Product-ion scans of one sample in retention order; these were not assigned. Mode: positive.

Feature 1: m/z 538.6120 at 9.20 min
pico 495.2997 intens. 100
pico 536.6104 intens. 58
pico 496.3002 intens. 39
pico 282.3144 intens. 13
pico 165.1238 intens. 10
pico 287.3182 intens. 10
pico 279.1220 intens. 8
pico 497.3029 intens. 8
pico 536.3201 intens. 8
pico 190.1220 intens. 8
pico 474.3562 intens. 6
pico 478.1622 intens. 6
pico 504.3329 intens. 6
pico 151.1485 intens. 6
pico 476.6836 intens. 6
pico 218.1203 intens. 6
pico 526.3357 intens. 6
pico 123.0408 intens. 5
pico 270.3157 intens. 5
pico 458.0701 intens. 5
pico 137.1283 intens. 5
pico 156.1766 intens. 5

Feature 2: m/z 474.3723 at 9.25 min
pico 361.1900 intens. 100
pico 305.1305 intens. 69
pico 362.1946 intens. 40
pico 306.1342 intens. 21
pico 249.0682 intens. 19
pico 172.1151 intens. 12
pico 363.1987 intens. 12
pico 417.2540 intens. 10
pico 347.2588 intens. 9
pico 360.2308 intens. 8
pico 153.0514 intens. 8
pico 418.2697 intens. 7
pico 321.9561 intens. 6
pico 385.3039 intens. 6
pico 171.0625 intens. 6
pico 116.0579 intens. 6
pico 123.1157 intens. 6
pico 109.1003 intens. 6
pico 155.0318 intens. 6
pico 429.2635 intens. 5
pico 327.2706 intens. 5
pico 359.2227 intens. 5

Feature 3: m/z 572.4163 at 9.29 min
pico 512.3676 intens. 100
pico 248.1287 intens. 99
pico 460.2675 intens. 96
pico 266.1394 intens. 79
pico 513.3842 intens. 55
pico 235.1329 intens. 47
pico 461.2763 intens. 30
pico 249.1310 intens. 30
pico 267.1389 intens. 26
pico 485.3924 intens. 25
pico 288.1201 intens. 24
pico 400.2458 intens. 23
pico 360.3222 intens. 22
pico 236.1307 intens. 21
pico 569.3876 intens. 21
pico 348.1537 intens. 21
pico 515.4247 intens. 21
pico 202.1196 intens. 20
pico 569.4377 intens. 20
pico 109.0984 intens. 19
pico 569.3223 intens. 18
pico 204.1378 intens. 18

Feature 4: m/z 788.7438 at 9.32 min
pico 451.3737 intens. 100
pico 786.5372 intens. 21
pico 452.3793 intens. 20
pico 785.5638 intens. 14
pico 361.3291 intens. 14
pico 335.2604 intens. 12
pico 448.3107 intens. 10
pico 451.1770 intens. 10
pico 184.0677 intens. 9
pico 474.3950 intens. 9
pico 785.6427 intens. 9
pico 454.3805 intens. 9
pico 360.3195 intens. 9
pico 97.0693 intens. 8
pico 108.0839 intens. 8
pico 453.3845 intens. 8
pico 340.3536 intens. 8
pico 447.3844 intens. 7
pico 673.4741 intens. 7
pico 211.2159 intens. 7
pico 144.0731 intens. 7
pico 453.1662 intens. 7

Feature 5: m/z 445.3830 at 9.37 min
pico 443.3537 intens. 100
pico 438.9709 intens. 48
pico 361.0378 intens. 48
pico 233.1106 intens. 42
pico 180.1009 intens. 41
pico 331.1813 intens. 41
pico 176.0057 intens. 40
pico 443.2418 intens. 40
pico 360.3158 intens. 39
pico 384.3429 intens. 39
pico 396.3679 intens. 38
pico 156.9532 intens. 37
pico 221.1120 intens. 37
pico 286.1648 intens. 37
pico 252.1281 intens. 36
pico 269.9961 intens. 36
pico 377.2315 intens. 36
pico 443.2917 intens. 36
pico 190.1222 intens. 35
pico 373.7104 intens. 35
pico 429.2773 intens. 35
pico 317.2057 intens. 34

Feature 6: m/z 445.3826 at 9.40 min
pico 443.3044 intens. 100
pico 443.2092 intens. 68
pico 430.2075 intens. 51
pico 195.0663 intens. 50
pico 289.1454 intens. 44
pico 202.0353 intens. 44
pico 389.2098 intens. 44
pico 443.3447 intens. 43
pico 158.0471 intens. 39
pico 158.9636 intens. 39
pico 209.0259 intens. 39
pico 359.2446 intens. 39
pico 165.0875 intens. 38
pico 175.0483 intens. 38
pico 429.3389 intens. 38
pico 123.0492 intens. 38
pico 304.1384 intens. 38
pico 333.1762 intens. 38
pico 355.2557 intens. 38
pico 377.2202 intens. 38
pico 400.3202 intens. 38
pico 431.2402 intens. 38

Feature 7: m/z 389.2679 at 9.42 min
pico 150.0263 intens. 100
pico 387.2408 intens. 72
pico 291.1560 intens. 60
pico 261.1674 intens. 54
pico 149.0264 intens. 53
pico 387.1693 intens. 52
pico 121.0988 intens. 50
pico 315.1752 intens. 50
pico 307.2426 intens. 49
pico 161.0616 intens. 48
pico 223.0875 intens. 48
pico 197.0726 intens. 46
pico 333.2310 intens. 46
pico 163.1040 intens. 45
pico 207.0310 intens. 45
pico 332.2036 intens. 44
pico 149.0559 intens. 43
pico 331.1767 intens. 43
pico 333.1839 intens. 42
pico 213.0509 intens. 41
pico 249.1755 intens. 40
pico 373.2318 intens. 40

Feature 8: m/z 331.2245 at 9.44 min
pico 197.0790 intens. 100
pico 272.2252 intens. 96
pico 109.1045 intens. 94
pico 125.0936 intens. 85
pico 172.0884 intens. 85
pico 192.0678 intens. 85
pico 106.0637 intens. 79
pico 141.1309 intens. 75
pico 95.0486 intens. 69
pico 129.0219 intens. 69
pico 215.1044 intens. 69
pico 274.1694 intens. 63
pico 329.1675 intens. 60
pico 231.0959 intens. 58
pico 329.1928 intens. 58
pico 123.1136 intens. 56
pico 275.1227 intens. 31

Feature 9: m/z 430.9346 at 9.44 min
pico 158.9610 intens. 100
pico 201.0413 intens. 55
pico 319.1128 intens. 54
pico 363.2069 intens. 51
pico 406.8066 intens. 51
pico 137.1329 intens. 50
pico 184.8803 intens. 50
pico 278.1152 intens. 48
pico 237.1011 intens. 46
pico 363.2846 intens. 46
pico 230.1076 intens. 45
pico 343.2686 intens. 45
pico 119.0902 intens. 44
pico 429.2702 intens. 44
pico 123.9454 intens. 43
pico 142.0569 intens. 42
pico 361.2259 intens. 42
pico 121.0618 intens. 41
pico 218.1627 intens. 41
pico 321.1926 intens. 41
pico 415.2684 intens. 41
pico 367.1835 intens. 40

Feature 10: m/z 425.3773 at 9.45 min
pico 193.2029 intens. 100
pico 198.0326 intens. 100
pico 203.1120 intens. 93
pico 75.8749 intens. 91
pico 172.1768 intens. 91
pico 176.9920 intens. 91
pico 248.1367 intens. 91
pico 331.1923 intens. 91
pico 343.2201 intens. 91
pico 95.0969 intens. 89
pico 197.1205 intens. 89
pico 278.1313 intens. 89
pico 144.0683 intens. 87
pico 169.0390 intens. 87
pico 178.9915 intens. 87
pico 207.1828 intens. 87
pico 136.1183 intens. 85
pico 151.1140 intens. 85
pico 188.9002 intens. 82
pico 309.1925 intens. 82
pico 98.9848 intens. 80
pico 140.9865 intens. 80

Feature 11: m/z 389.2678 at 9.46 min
pico 149.0249 intens. 100
pico 178.9876 intens. 80
pico 235.0884 intens. 78
pico 125.0177 intens. 72
pico 387.1654 intens. 68
pico 250.1253 intens. 65
pico 249.1850 intens. 63
pico 387.1928 intens. 63
pico 331.1884 intens. 62
pico 387.2781 intens. 62
pico 107.0847 intens. 60
pico 99.0442 intens. 58
pico 150.0200 intens. 57
pico 223.2600 intens. 55
pico 346.2466 intens. 55
pico 161.1021 intens. 54
pico 237.0946 intens. 54
pico 291.1187 intens. 52
pico 271.1355 intens. 49
pico 191.1500 intens. 48
pico 235.1281 intens. 46
pico 238.1193 intens. 46

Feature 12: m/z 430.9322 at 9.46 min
pico 158.9611 intens. 100
pico 429.3560 intens. 48
pico 226.9497 intens. 45
pico 165.1694 intens. 44
pico 273.0397 intens. 39
pico 203.0751 intens. 36
pico 283.1226 intens. 36
pico 166.0634 intens. 35
pico 375.3296 intens. 34
pico 375.2087 intens. 32
pico 111.0400 intens. 32
pico 245.1111 intens. 32
pico 235.1281 intens. 31
pico 305.1982 intens. 31
pico 311.2889 intens. 31
pico 429.2769 intens. 30
pico 162.9973 intens. 29
pico 373.2412 intens. 29
pico 429.1558 intens. 29
pico 147.1183 intens. 28
pico 163.1447 intens. 28
pico 277.2126 intens. 28

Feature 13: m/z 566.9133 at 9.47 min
pico 226.9498 intens. 100
pico 564.3794 intens. 24
pico 565.3584 intens. 24
pico 282.3138 intens. 19
pico 158.9628 intens. 18
pico 520.5806 intens. 17
pico 521.5723 intens. 15
pico 141.1023 intens. 15
pico 149.1337 intens. 14
pico 563.3679 intens. 14
pico 361.2762 intens. 13
pico 366.1766 intens. 13
pico 426.2580 intens. 13
pico 493.4755 intens. 13
pico 139.1092 intens. 12
pico 284.2892 intens. 12
pico 267.1486 intens. 12
pico 535.8520 intens. 11
pico 147.0821 intens. 11
pico 247.2001 intens. 11
pico 380.9402 intens. 11
pico 498.3777 intens. 11

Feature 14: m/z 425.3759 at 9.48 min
pico 423.2890 intens. 100
pico 357.1603 intens. 80
pico 151.1505 intens. 73
pico 109.1022 intens. 69
pico 291.1626 intens. 69
pico 330.2075 intens. 67
pico 193.0838 intens. 66
pico 200.2457 intens. 66
pico 225.0597 intens. 66
pico 365.2058 intens. 66
pico 114.0594 intens. 64
pico 127.1138 intens. 64
pico 193.1252 intens. 64
pico 196.0711 intens. 64
pico 109.0731 intens. 63
pico 269.2574 intens. 63
pico 331.2173 intens. 63
pico 144.9774 intens. 61
pico 164.9162 intens. 61
pico 209.1123 intens. 61
pico 261.2122 intens. 61
pico 123.1177 intens. 60

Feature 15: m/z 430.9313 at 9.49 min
pico 226.9476 intens. 100
pico 429.3465 intens. 48
pico 158.9617 intens. 47
pico 391.6583 intens. 27
pico 429.2978 intens. 23
pico 429.2690 intens. 22
pico 163.0785 intens. 21
pico 174.0334 intens. 20
pico 319.1778 intens. 20
pico 427.7342 intens. 20
pico 318.3161 intens. 19
pico 429.2530 intens. 18
pico 207.1053 intens. 18
pico 123.1221 intens. 17
pico 233.0784 intens. 17
pico 363.2875 intens. 17
pico 369.1531 intens. 17
pico 365.1259 intens. 16
pico 429.1757 intens. 16
pico 71.0830 intens. 15
pico 428.2200 intens. 15
pico 345.2878 intens. 15

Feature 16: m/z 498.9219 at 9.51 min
pico 226.9510 intens. 100
pico 496.4861 intens. 36
pico 478.4687 intens. 31
pico 495.4879 intens. 22
pico 496.5591 intens. 19
pico 97.1026 intens. 19
pico 158.9647 intens. 19
pico 497.3588 intens. 19
pico 496.8250 intens. 18
pico 193.1640 intens. 16
pico 413.3835 intens. 15
pico 496.3193 intens. 15
pico 122.0665 intens. 15
pico 109.0980 intens. 15
pico 377.1850 intens. 14
pico 335.1010 intens. 14
pico 353.2704 intens. 14
pico 450.1923 intens. 14
pico 247.1343 intens. 13
pico 479.4632 intens. 13
pico 483.3671 intens. 13
pico 287.3106 intens. 13

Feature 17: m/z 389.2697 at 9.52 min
pico 123.0802 intens. 100
pico 121.1009 intens. 58
pico 232.1253 intens. 58
pico 233.1422 intens. 57
pico 216.1238 intens. 56
pico 284.2957 intens. 52
pico 142.0685 intens. 51
pico 257.1014 intens. 51
pico 332.2469 intens. 49
pico 187.7720 intens. 48
pico 327.1045 intens. 48
pico 177.1190 intens. 47
pico 149.0218 intens. 44
pico 149.1287 intens. 44
pico 371.1655 intens. 44
pico 371.2058 intens. 44
pico 387.2047 intens. 44
pico 167.0291 intens. 43
pico 253.1435 intens. 43
pico 292.1484 intens. 43
pico 60.0837 intens. 42
pico 151.1089 intens. 42

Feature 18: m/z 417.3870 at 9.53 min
pico 415.2093 intens. 100
pico 319.2258 intens. 70
pico 194.0863 intens. 60
pico 151.1162 intens. 59
pico 227.0977 intens. 59
pico 111.0211 intens. 58
pico 158.1022 intens. 58
pico 331.2935 intens. 58
pico 361.2457 intens. 58
pico 139.0739 intens. 52
pico 239.1522 intens. 52
pico 247.1280 intens. 52
pico 262.1428 intens. 50
pico 279.1212 intens. 50
pico 277.1362 intens. 49
pico 167.0342 intens. 48
pico 359.2548 intens. 48
pico 248.0550 intens. 46
pico 293.1290 intens. 46
pico 223.9861 intens. 45
pico 386.1750 intens. 45
pico 245.7252 intens. 44

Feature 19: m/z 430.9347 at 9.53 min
pico 158.9629 intens. 100
pico 226.9521 intens. 60
pico 429.3361 intens. 27
pico 429.3701 intens. 24
pico 303.2366 intens. 23
pico 365.2819 intens. 21
pico 149.0656 intens. 21
pico 281.1733 intens. 19
pico 319.2187 intens. 19
pico 253.1372 intens. 19
pico 373.3014 intens. 18
pico 413.2742 intens. 18
pico 184.8840 intens. 17
pico 203.0977 intens. 17
pico 370.2018 intens. 17
pico 216.9234 intens. 16
pico 184.9760 intens. 16
pico 321.2489 intens. 16
pico 135.0521 intens. 16
pico 239.9254 intens. 16
pico 123.1089 intens. 15
pico 295.2935 intens. 15

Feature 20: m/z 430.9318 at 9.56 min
pico 226.9502 intens. 100
pico 158.9640 intens. 48
pico 429.3282 intens. 24
pico 429.2154 intens. 21
pico 373.3060 intens. 18
pico 429.2928 intens. 17
pico 429.3692 intens. 17
pico 429.2044 intens. 16
pico 297.2837 intens. 15
pico 301.1880 intens. 14
pico 233.0782 intens. 13
pico 277.1393 intens. 13
pico 75.0724 intens. 13
pico 147.0819 intens. 12
pico 318.2555 intens. 12
pico 137.1324 intens. 12
pico 378.1633 intens. 11
pico 90.9829 intens. 11
pico 270.3033 intens. 11
pico 301.1397 intens. 11
pico 329.0979 intens. 10
pico 361.2642 intens. 10

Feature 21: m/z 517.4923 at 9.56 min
pico 250.1390 intens. 100
pico 515.4383 intens. 83
pico 515.5391 intens. 76
pico 191.1075 intens. 49
pico 457.3992 intens. 46
pico 417.2852 intens. 41
pico 515.3648 intens. 38
pico 278.1353 intens. 36
pico 361.2832 intens. 35
pico 411.0192 intens. 34
pico 265.1870 intens. 31
pico 209.1179 intens. 29
pico 261.0995 intens. 29
pico 469.3790 intens. 29
pico 125.0977 intens. 28
pico 442.4383 intens. 27
pico 449.3815 intens. 26
pico 121.0636 intens. 26
pico 131.0688 intens. 26
pico 245.0390 intens. 25
pico 285.3099 intens. 25
pico 350.2427 intens. 25

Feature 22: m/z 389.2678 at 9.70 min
pico 387.2326 intens. 100
pico 238.1219 intens. 42
pico 249.1154 intens. 42
pico 319.1472 intens. 42
pico 161.0942 intens. 41
pico 318.1985 intens. 41
pico 330.2939 intens. 41
pico 369.2560 intens. 41
pico 123.0807 intens. 39
pico 209.0804 intens. 39
pico 315.1172 intens. 39
pico 373.2398 intens. 38
pico 310.8811 intens. 36
pico 149.0253 intens. 35
pico 260.9450 intens. 35
pico 331.2061 intens. 35
pico 332.2936 intens. 35
pico 261.1154 intens. 35
pico 277.1400 intens. 35
pico 221.1146 intens. 34
pico 235.1337 intens. 34
pico 307.1096 intens. 34

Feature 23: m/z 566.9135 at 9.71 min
pico 226.9516 intens. 100
pico 520.5804 intens. 42
pico 282.3138 intens. 37
pico 565.3627 intens. 29
pico 563.3638 intens. 28
pico 158.9636 intens. 19
pico 564.6241 intens. 18
pico 517.3446 intens. 16
pico 241.0610 intens. 16
pico 109.9644 intens. 15
pico 564.3810 intens. 15
pico 511.5347 intens. 15
pico 305.2672 intens. 14
pico 262.2198 intens. 14
pico 521.5866 intens. 14
pico 367.9720 intens. 14
pico 424.4551 intens. 14
pico 239.0226 intens. 14
pico 330.9671 intens. 14
pico 113.0941 intens. 13
pico 170.1922 intens. 13
pico 195.0649 intens. 13

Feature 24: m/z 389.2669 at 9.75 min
pico 387.2265 intens. 100
pico 295.1808 intens. 70
pico 247.1720 intens. 68
pico 123.0361 intens. 66
pico 350.8059 intens. 66
pico 149.0223 intens. 65
pico 273.1548 intens. 63
pico 320.1513 intens. 63
pico 184.8830 intens. 62
pico 178.0607 intens. 61
pico 285.1759 intens. 59
pico 298.8098 intens. 59
pico 337.3713 intens. 59
pico 386.3396 intens. 59
pico 163.0761 intens. 58
pico 165.0876 intens. 56
pico 192.0758 intens. 56
pico 263.1591 intens. 55
pico 237.1038 intens. 54
pico 341.2392 intens. 54
pico 368.2936 intens. 54
pico 182.8950 intens. 52

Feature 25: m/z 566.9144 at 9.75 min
pico 226.9509 intens. 100
pico 520.5798 intens. 37
pico 158.9645 intens. 27
pico 563.3752 intens. 24
pico 565.3463 intens. 21
pico 564.3784 intens. 20
pico 282.3124 intens. 20
pico 565.3927 intens. 17
pico 193.0839 intens. 15
pico 423.1735 intens. 14
pico 447.2119 intens. 14
pico 237.1375 intens. 14
pico 182.0857 intens. 14
pico 281.2937 intens. 14
pico 183.1400 intens. 13
pico 197.1210 intens. 13
pico 286.3097 intens. 13
pico 340.1077 intens. 13
pico 163.1447 intens. 12
pico 185.2091 intens. 12
pico 242.9378 intens. 12
pico 512.5717 intens. 12

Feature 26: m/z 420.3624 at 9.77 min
pico 122.0591 intens. 100
pico 80.9268 intens. 42
pico 225.1433 intens. 37
pico 179.1405 intens. 36
pico 123.0499 intens. 35
pico 293.1316 intens. 35
pico 137.1302 intens. 32
pico 142.0590 intens. 32
pico 181.0824 intens. 32
pico 293.1767 intens. 32
pico 121.0637 intens. 31
pico 219.0215 intens. 29
pico 205.0766 intens. 28
pico 266.1474 intens. 28
pico 97.0967 intens. 27
pico 253.1403 intens. 27
pico 307.2809 intens. 27
pico 97.0634 intens. 26
pico 149.0245 intens. 26
pico 171.0582 intens. 26
pico 304.3016 intens. 26
pico 155.1059 intens. 25

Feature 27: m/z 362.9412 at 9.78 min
pico 361.2704 intens. 100
pico 158.9639 intens. 74
pico 361.2315 intens. 58
pico 226.9491 intens. 29
pico 305.1444 intens. 26
pico 305.1980 intens. 22
pico 361.1720 intens. 21
pico 225.0866 intens. 20
pico 125.0555 intens. 20
pico 123.1159 intens. 20
pico 301.1744 intens. 19
pico 223.1469 intens. 19
pico 183.1937 intens. 18
pico 261.1776 intens. 18
pico 289.1353 intens. 18
pico 306.2127 intens. 18
pico 206.1983 intens. 18
pico 277.1892 intens. 18
pico 181.0798 intens. 17
pico 147.1109 intens. 17
pico 293.1358 intens. 17
pico 207.0967 intens. 16

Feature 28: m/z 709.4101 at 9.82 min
pico 467.5358 intens. 100
pico 466.5342 intens. 90
pico 226.9461 intens. 43
pico 236.1185 intens. 38
pico 375.2444 intens. 31
pico 445.3923 intens. 30
pico 468.5411 intens. 29
pico 137.0561 intens. 28
pico 671.3677 intens. 28
pico 311.1212 intens. 27
pico 313.1572 intens. 27
pico 705.5479 intens. 27
pico 123.0872 intens. 27
pico 314.2006 intens. 27
pico 405.4792 intens. 27
pico 419.2408 intens. 27
pico 706.4545 intens. 27
pico 280.0972 intens. 26
pico 381.1782 intens. 26
pico 189.1552 intens. 25
pico 290.1490 intens. 25
pico 610.4973 intens. 25

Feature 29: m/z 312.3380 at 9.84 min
pico 121.0597 intens. 100
pico 97.0971 intens. 95
pico 202.8573 intens. 95
pico 126.1243 intens. 90
pico 200.0465 intens. 90
pico 295.3196 intens. 90
pico 152.1412 intens. 88
pico 252.2743 intens. 88
pico 138.1301 intens. 85
pico 107.9683 intens. 83
pico 154.9627 intens. 83
pico 199.1017 intens. 83
pico 217.0795 intens. 83
pico 245.0775 intens. 78
pico 252.1447 intens. 73
pico 264.1357 intens. 71
pico 294.3239 intens. 71
pico 181.0858 intens. 66
pico 269.1375 intens. 66
pico 200.8637 intens. 63
pico 228.0654 intens. 41

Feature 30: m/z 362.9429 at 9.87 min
pico 361.2701 intens. 100
pico 158.9624 intens. 85
pico 361.2278 intens. 74
pico 226.9540 intens. 32
pico 193.0826 intens. 27
pico 151.1242 intens. 26
pico 325.2222 intens. 25
pico 347.2374 intens. 24
pico 360.2491 intens. 24
pico 183.1406 intens. 24
pico 319.2271 intens. 24
pico 107.0851 intens. 23
pico 241.0993 intens. 23
pico 159.1181 intens. 23
pico 235.0922 intens. 23
pico 165.0498 intens. 22
pico 345.2079 intens. 22
pico 300.1989 intens. 21
pico 309.9780 intens. 21
pico 227.0867 intens. 21
pico 123.0785 intens. 20
pico 277.2136 intens. 20

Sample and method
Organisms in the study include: Acropora, Porites
Acquired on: maXis
Preparation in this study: Tissue discs extracted in 70% methanol/30% water; Bruker maXis qTOF, water-acetonitrile gradient with 0.1% formic acid, 0.5 ml/min, positive mode data-dependent MS/MS.
Sample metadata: material: coral or algae tissue disc; setting: Starbuck island; transect sample: C; extract: 70% methanol; method: maXis qTOF positive mode
Study: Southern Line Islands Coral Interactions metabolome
